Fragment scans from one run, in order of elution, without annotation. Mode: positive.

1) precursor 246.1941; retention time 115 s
moderate, 10-30%: 91.074 / 191.099 / 192.041 / 167.087 / 213.121 / 169.090 / 188.102 / 144.105 / 120.076 | intense, 30-100%: 187.097

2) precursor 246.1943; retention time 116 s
moderate, 10-30%: 188.101 / 161.064 / 130.110 / 198.074 / 210.148 / 189.101 / 174.061 / 124.087 / 150.054 | intense, 30-100%: 187.097

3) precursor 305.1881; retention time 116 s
intense, 30-100%: 285.281 / 169.061 / 303.091 / 136.075 / 171.063 / 180.173 / 236.052 / 111.079 / 215.018 / 215.105

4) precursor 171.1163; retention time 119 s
moderate, 10-30%: 151.039 / 154.020 / 109.026 / 109.064 / 125.057 / 111.039 / 150.011 / 126.031 | intense, 30-100%: 169.050 / 141.054

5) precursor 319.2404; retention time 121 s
faint, 0-10%: 144.082 / 188.069 / 105.033 / 141.095 / 226.056 / 161.059 / 191.102 / 206.101 | moderate, 10-30%: 172.102 | intense, 30-100%: 171.099

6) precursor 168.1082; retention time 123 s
faint, 0-10%: 112.060 | moderate, 10-30%: 117.092 / 141.054 / 150.121 / 126.030 / 125.057 / 123.082 / 131.109 / 147.032 | intense, 30-100%: 149.117

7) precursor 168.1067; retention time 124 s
faint, 0-10%: 159.903 / 115.067 / 148.020 | moderate, 10-30%: 141.056 / 131.107 / 150.122 / 117.091 / 126.031 / 121.058 | intense, 30-100%: 149.118

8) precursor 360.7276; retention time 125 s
faint, 0-10%: 167.071 | moderate, 10-30%: 105.033 / 181.048 / 356.441 / 343.095 / 359.162 / 164.078 / 343.157 / 356.200 | intense, 30-100%: 163.076

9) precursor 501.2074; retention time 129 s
moderate, 10-30%: 214.115 / 259.096 / 490.193 / 270.068 / 483.958 / 487.665 / 498.494 / 312.837 | intense, 30-100%: 185.080 / 137.062

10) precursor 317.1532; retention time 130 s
moderate, 10-30%: 105.034 / 209.080 / 159.113 / 197.083 / 150.062 / 281.098 / 227.095 / 182.061 | intense, 30-100%: 171.099 / 149.060

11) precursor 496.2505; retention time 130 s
moderate, 10-30%: 347.132 / 154.064 / 263.093 / 227.092 / 209.079 / 275.090 / 186.086 / 299.115 | intense, 30-100%: 185.080 / 281.101

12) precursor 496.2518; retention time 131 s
moderate, 10-30%: 153.057 / 227.091 / 209.081 / 154.061 / 186.084 / 347.130 / 317.119 / 194.057 | intense, 30-100%: 185.081 / 281.101

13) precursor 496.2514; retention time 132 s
moderate, 10-30%: 186.083 / 209.081 / 317.124 / 281.105 / 153.055 / 125.060 / 299.111 / 311.111 / 194.052 | intense, 30-100%: 185.081

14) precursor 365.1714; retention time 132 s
moderate, 10-30%: 185.082 / 268.066 / 303.085 / 123.047 / 179.004 / 263.060 / 278.112 / 267.080 / 121.997 | intense, 30-100%: 167.070

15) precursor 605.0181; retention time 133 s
intense, 30-100%: 599.287 / 365.135 / 182.081 / 598.957 / 202.083 / 280.132 / 599.622 / 269.113 / 340.203 / 512.244

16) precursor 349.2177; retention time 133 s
moderate, 10-30%: 110.038 / 153.054 / 211.074 / 131.096 / 253.089 / 223.092 / 308.215 / 333.300 | intense, 30-100%: 185.080 / 125.059

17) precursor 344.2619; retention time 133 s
moderate, 10-30%: 185.079 / 133.087 / 177.111 / 214.117 / 246.142 / 164.077 / 106.036 | intense, 30-100%: 327.202 / 163.074 / 105.033

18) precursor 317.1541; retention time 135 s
moderate, 10-30%: 281.101 / 227.090 / 210.083 / 185.081 | intense, 30-100%: 149.060 / 105.034 / 194.059 / 263.091 / 197.082 / 209.080

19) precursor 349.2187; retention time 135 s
faint, 0-10%: 332.205 / 275.113 / 110.035 | moderate, 10-30%: 153.055 / 154.060 / 125.060 / 186.083 / 211.074 / 139.038 | intense, 30-100%: 185.081

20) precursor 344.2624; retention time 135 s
moderate, 10-30%: 164.079 / 328.203 / 214.121 / 187.109 | intense, 30-100%: 327.202 / 163.076 / 133.085 / 177.113 / 105.035 / 185.081

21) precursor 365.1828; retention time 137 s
moderate, 10-30%: 110.074 / 235.098 / 137.056 / 236.062 / 254.058 / 312.106 / 157.130 | intense, 30-100%: 363.162 / 95.063 / 243.094

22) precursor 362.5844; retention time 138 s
faint, 0-10%: 165.081 / 305.158 / 339.191 | moderate, 10-30%: 143.118 / 164.078 / 105.034 / 106.037 / 171.114 / 343.157 | intense, 30-100%: 163.075

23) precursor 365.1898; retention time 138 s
moderate, 10-30%: 129.102 / 111.077 / 193.067 / 346.186 / 231.064 / 355.172 / 205.077 / 303.116 | intense, 30-100%: 363.161 / 143.118

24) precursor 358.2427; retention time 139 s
faint, 0-10%: 355.278 / 109.083 | moderate, 10-30%: 133.085 / 323.165 / 164.077 / 201.123 / 261.142 / 341.179 | intense, 30-100%: 163.076 / 105.033

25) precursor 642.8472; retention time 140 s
intense, 30-100%: 279.131 / 159.091 / 127.050 / 253.105 / 418.210 / 385.155 / 457.177 / 511.797 / 145.059 / 367.152

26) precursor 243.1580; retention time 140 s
faint, 0-10%: 179.067 / 199.066 / 113.018 / 147.116 / 208.124 / 211.133 | moderate, 10-30%: 153.087 | intense, 30-100%: 197.128 / 132.101 / 241.139

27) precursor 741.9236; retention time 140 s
intense, 30-100%: 485.254 / 229.088 / 495.226 / 740.370 / 397.150 / 297.147 / 704.916 / 371.197 / 513.234 / 340.170

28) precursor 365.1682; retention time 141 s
intense, 30-100%: 243.100 / 207.114 / 136.076 / 130.042 / 235.105 / 331.079 / 271.161 / 163.122 / 222.080 / 238.119

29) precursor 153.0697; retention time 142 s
faint, 0-10%: 109.103 / 112.072 / 94.038 / 127.068 | moderate, 10-30%: 93.036 / 107.083 / 126.095 / 95.050 / 126.063 | intense, 30-100%: 125.061

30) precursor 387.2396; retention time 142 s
moderate, 10-30%: 133.087 / 208.143 / 189.127 / 177.113 / 121.102 / 149.097 / 372.236 / 239.140 | intense, 30-100%: 207.138 / 371.229

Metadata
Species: Homo sapiens
Acquired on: maXis
Preparation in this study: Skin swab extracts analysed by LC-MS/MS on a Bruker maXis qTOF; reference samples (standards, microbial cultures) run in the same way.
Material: skin swab
Project: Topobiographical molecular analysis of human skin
